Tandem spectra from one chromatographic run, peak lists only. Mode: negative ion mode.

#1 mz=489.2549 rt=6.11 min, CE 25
'120.9957': 90
'128.8299': 82
'148.9564': 339
'216.9446': 999
'217.9538': 112
'284.9334': 870
'359.1546': 144
'384.7379': 92
'427.2172': 173

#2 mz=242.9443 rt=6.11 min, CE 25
'146.9608': 274
'174.9559': 999

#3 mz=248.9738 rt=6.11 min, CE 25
'112.9850': 999
'180.9121': 104
'180.9236': 60
'180.9726': 28
'248.9740': 752

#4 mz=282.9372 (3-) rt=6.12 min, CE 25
'79.1122': 106
'87.7909': 98
'91.6761': 107
'92.7460': 134
'93.8664': 98
'99.4798': 108
'106.9988': 116
'131.9549': 115
'146.9609': 999
'146.9823': 144
'152.9783': 279
'186.2043': 102
'201.8473': 104
'214.9492': 281
'301.9016': 226
'463.2591': 107

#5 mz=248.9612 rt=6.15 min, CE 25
'112.9850': 999
'180.9120': 96
'180.9235': 60
'180.9728': 27

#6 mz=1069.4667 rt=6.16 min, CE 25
'112.9849': 457
'187.0801': 198
'283.2442': 402
'310.0638': 248
'327.2338': 999
'595.1163': 190
'844.0354': 206
'865.5120': 648

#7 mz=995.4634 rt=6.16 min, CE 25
'110.8929': 187
'112.9846': 520
'248.7368': 215
'249.1294': 199
'328.9965': 999

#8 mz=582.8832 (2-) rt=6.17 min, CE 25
'78.6250': 38
'88.4254': 39
'106.6587': 32
'119.2720': 35
'122.9672': 35
'152.1073': 39
'174.9560': 641
'242.9441': 999
'310.8719': 56
'310.9327': 342
'378.8630': 133
'378.9221': 143
'446.8545': 45
'842.2034': 43

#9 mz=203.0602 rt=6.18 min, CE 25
'114.9380': 73
'118.9655': 98
'156.9990': 95
'158.9973': 45
'161.0129': 999
'175.0656': 23
'201.0450': 28
'203.0604': 221

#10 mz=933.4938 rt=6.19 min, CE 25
'112.9849': 45
'118.0023': 35
'152.9954': 90
'213.8916': 98
'229.1963': 47
'232.2023': 37
'283.2439': 453
'327.2342': 999
'865.5059': 543

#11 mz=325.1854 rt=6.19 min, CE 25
'83.9259': 13
'108.9232': 19
'144.9038': 18
'146.9608': 36
'174.9557': 67
'188.9490': 20
'189.0078': 169
'189.9324': 22
'210.9497': 16
'223.7933': 12
'256.9105': 27
'301.9019': 23
'316.0906': 15
'325.1849': 999

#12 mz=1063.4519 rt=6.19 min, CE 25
'112.9852': 579
'132.8522': 317
'214.7593': 999
'260.9547': 358
'273.9156': 368
'273.9552': 361
'301.2665': 369
'301.9495': 377
'310.9847': 490
'418.6718': 357
'484.3749': 393
'621.2264': 648
'878.3941': 395

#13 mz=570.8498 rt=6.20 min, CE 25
'112.9849': 107
'174.9561': 408
'215.2720': 90
'290.0877': 97
'304.9146': 999
'353.8537': 92
'420.2773': 86
'434.8729': 460
'545.8010': 79
'552.9191': 80

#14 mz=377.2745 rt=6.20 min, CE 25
'85.0714': 404
'90.0683': 326
'104.9535': 877
'112.9856': 451
'112.9960': 433
'174.9559': 993
'178.9485': 691
'187.0001': 423
'189.9578': 462
'240.9297': 999
'294.2927': 478
'308.8963': 833
'326.9048': 442

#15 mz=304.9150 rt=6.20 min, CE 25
'146.9608': 163
'174.9560': 999
'304.9149': 34

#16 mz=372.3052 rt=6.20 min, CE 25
'103.9200': 32
'163.9372': 25
'174.9560': 999
'235.9271': 155
'268.9262': 24
'304.9151': 540

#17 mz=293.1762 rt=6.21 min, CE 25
'89.0236': 272
'112.9847': 65
'148.9561': 47
'156.9980': 102
'157.0118': 312
'178.9500': 46
'191.9978': 39
'196.9439': 69
'220.1462': 122
'221.1549': 651
'224.9387': 329
'236.1060': 999
'250.9199': 59
'293.1793': 586

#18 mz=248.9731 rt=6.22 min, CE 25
'112.9849': 999
'180.9121': 91
'180.9236': 59
'248.9740': 448

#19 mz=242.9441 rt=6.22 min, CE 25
'146.9608': 277
'174.9560': 999

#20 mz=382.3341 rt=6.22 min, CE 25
'85.0159': 289
'178.9491': 999
'246.9197': 475
'299.6927': 338

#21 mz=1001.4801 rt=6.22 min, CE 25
'112.9847': 112
'134.1516': 88
'139.1101': 88
'229.1958': 154
'262.2435': 100
'283.2455': 450
'327.2342': 999
'390.0558': 93
'406.2301': 104
'865.5049': 933

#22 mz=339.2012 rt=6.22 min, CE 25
'114.9376': 24
'134.8368': 17
'134.9765': 25
'158.9277': 26
'186.9297': 20
'202.9639': 50
'203.0046': 17
'203.9367': 25
'224.9873': 20
'254.9245': 25
'275.9825': 16
'288.9051': 32
'292.9155': 33
'310.9253': 31
'318.7906': 16
'339.2011': 999

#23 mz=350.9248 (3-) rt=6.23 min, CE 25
'81.4324': 80
'108.0047': 77
'146.9608': 419
'174.9566': 169
'189.1647': 106
'214.9096': 91
'214.9493': 690
'267.0293': 105
'282.8565': 143
'283.2648': 999
'307.0228': 280
'333.0015': 609
'611.7456': 108

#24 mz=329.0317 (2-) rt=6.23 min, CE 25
'90.9327': 376
'111.7934': 64
'112.9851': 63
'146.9231': 643
'146.9606': 78
'161.3900': 60
'174.9561': 999
'192.9287': 478
'194.9621': 76
'197.0620': 320
'241.0512': 300
'260.8806': 89
'282.8592': 117
'285.0415': 130
'303.0275': 77
'345.2294': 92
'380.2912': 76

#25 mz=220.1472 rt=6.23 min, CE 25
'84.9900': 119
'112.9850': 94
'157.9440': 61
'173.9796': 93
'177.0350': 57
'190.9881': 49
'191.9915': 111
'220.1472': 999

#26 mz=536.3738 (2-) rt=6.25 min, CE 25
'96.2953': 71
'112.9854': 385
'178.9837': 72
'180.9728': 111
'183.1784': 75
'196.0379': 121
'212.8431': 82
'215.5792': 167
'248.9615': 147
'339.3281': 999
'400.8512': 95
'536.3768': 775
'547.3385': 87
'563.8367': 84

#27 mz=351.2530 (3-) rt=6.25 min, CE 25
'146.9610': 60
'174.9556': 35
'214.9493': 92
'282.8554': 31
'282.9383': 23
'283.2652': 972
'307.0233': 59
'333.0027': 129
'351.2533': 999
'945.5253': 22

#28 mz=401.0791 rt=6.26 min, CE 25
'92.9082': 75
'112.9850': 999
'174.9566': 189
'176.9532': 68
'180.9737': 151
'213.9257': 147
'213.9503': 214
'264.9407': 164
'265.1466': 92
'268.9682': 70
'313.1003': 205
'314.8319': 70
'331.1100': 470
'333.0045': 172
'357.0898': 413

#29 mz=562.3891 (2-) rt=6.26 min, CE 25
'84.4401': 118
'88.6847': 109
'217.2622': 117
'281.4594': 95
'290.9380': 110
'365.3437': 999
'479.8992': 89
'562.3932': 658
'1051.8885': 137

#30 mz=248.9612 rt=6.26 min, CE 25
'112.9850': 999
'180.9122': 89
'180.9238': 46
'180.9728': 25

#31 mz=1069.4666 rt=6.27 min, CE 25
'112.9855': 424
'152.9953': 214
'173.1153': 196
'257.1700': 178
'283.2447': 372
'327.2341': 876
'432.9170': 217
'537.2649': 204
'865.5123': 999

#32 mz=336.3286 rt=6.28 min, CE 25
'87.1018': 37
'108.9582': 40
'112.9396': 41
'112.9839': 36
'132.9784': 217
'156.9293': 32
'200.9664': 219
'206.9738': 113
'261.8911': 93
'268.9583': 31
'301.9469': 74
'336.3284': 999

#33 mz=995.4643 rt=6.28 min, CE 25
'112.9850': 134
'254.9591': 199
'310.9854': 283
'328.9961': 999
'593.2197': 179
'848.3695': 141

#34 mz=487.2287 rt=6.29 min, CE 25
'112.9850': 968
'174.9561': 116
'180.9733': 59
'234.2101': 47
'247.9420': 45
'283.2653': 461
'304.9155': 59
'351.2532': 999
'351.2993': 54
'419.1871': 72

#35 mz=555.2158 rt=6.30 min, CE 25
'100.0661': 54
'112.9850': 999
'180.9729': 86
'248.9026': 113
'283.2676': 140
'304.9159': 54
'351.2527': 682
'444.1068': 54
'487.1702': 257

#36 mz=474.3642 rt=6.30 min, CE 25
'82.9234': 18
'103.9194': 65
'311.0664': 18
'338.8770': 31
'341.2177': 55
'385.2068': 135
'396.9545': 17
'429.1936': 133
'474.3648': 999

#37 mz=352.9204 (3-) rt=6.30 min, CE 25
'148.9574': 460
'174.9551': 97
'200.9678': 99
'213.6885': 176
'216.9445': 999
'216.9668': 142
'257.1385': 64
'284.9326': 211
'285.2697': 158
'360.2992': 65
'427.3752': 71

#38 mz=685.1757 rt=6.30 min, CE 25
'144.9091': 65
'174.9563': 774
'201.8091': 71
'242.9452': 247
'413.2236': 999
'424.8164': 71
'481.2135': 175

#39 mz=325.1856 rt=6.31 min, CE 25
'99.0948': 17
'146.9605': 30
'174.1118': 19
'174.9556': 37
'189.0078': 133
'216.0295': 28
'279.8575': 22
'325.1849': 999

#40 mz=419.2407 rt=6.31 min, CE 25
'112.9849': 538
'113.1274': 37
'141.0758': 39
'174.9557': 76
'214.2509': 44
'261.8602': 48
'283.2646': 272
'307.0241': 51
'331.1111': 64
'333.0049': 54
'351.0136': 67
'351.2535': 610
'375.1775': 186
'375.2515': 86
'419.2419': 999

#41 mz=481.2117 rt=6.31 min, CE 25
'146.9602': 41
'174.9558': 357
'215.1884': 33
'301.9391': 25
'413.2237': 999

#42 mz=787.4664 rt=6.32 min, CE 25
'161.8529': 56
'174.9574': 101
'234.1086': 51
'331.4076': 59
'338.2893': 52
'413.2233': 999
'413.2791': 80
'425.4883': 58
'480.5326': 60
'651.4915': 633
'766.0106': 66

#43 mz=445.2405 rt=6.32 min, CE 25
'79.0258': 34
'174.9555': 44
'401.2542': 63
'445.2404': 999

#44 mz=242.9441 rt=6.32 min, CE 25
'146.9608': 270
'174.9560': 999

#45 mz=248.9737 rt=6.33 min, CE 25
'112.9850': 999
'180.9119': 85
'180.9231': 43
'180.9721': 28
'248.9740': 637

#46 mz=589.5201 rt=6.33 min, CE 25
'217.8050': 22
'283.2654': 999
'589.5211': 519

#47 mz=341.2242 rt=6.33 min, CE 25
'75.0122': 53
'84.0919': 53
'204.9671': 91
'216.1095': 52
'272.8987': 94
'282.8541': 57
'283.2650': 358
'341.2253': 999

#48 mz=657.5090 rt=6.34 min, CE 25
'283.2652': 767
'326.1543': 65
'351.2530': 999
'589.5184': 361
'630.9087': 63

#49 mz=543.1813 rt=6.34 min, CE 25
'85.0567': 61
'96.0665': 58
'146.9607': 103
'174.9558': 999
'269.0629': 58
'413.2233': 999
'543.1820': 818

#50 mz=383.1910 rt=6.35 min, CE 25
'99.9245': 81
'115.9198': 67
'116.9278': 211
'178.9494': 93
'340.6937': 32
'383.1911': 999

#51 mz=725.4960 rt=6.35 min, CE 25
'112.9850': 131
'119.9148': 77
'256.2054': 79
'283.2667': 367
'351.2532': 999
'418.8278': 86
'514.8642': 80
'589.5204': 217
'617.2521': 82

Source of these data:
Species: Homo sapiens
Acquired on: ABI Sciex 6600 TripleTOF
Study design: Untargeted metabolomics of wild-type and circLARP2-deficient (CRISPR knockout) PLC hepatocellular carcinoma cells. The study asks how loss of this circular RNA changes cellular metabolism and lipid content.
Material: Cultured cells
Genotype: wild type
Strain: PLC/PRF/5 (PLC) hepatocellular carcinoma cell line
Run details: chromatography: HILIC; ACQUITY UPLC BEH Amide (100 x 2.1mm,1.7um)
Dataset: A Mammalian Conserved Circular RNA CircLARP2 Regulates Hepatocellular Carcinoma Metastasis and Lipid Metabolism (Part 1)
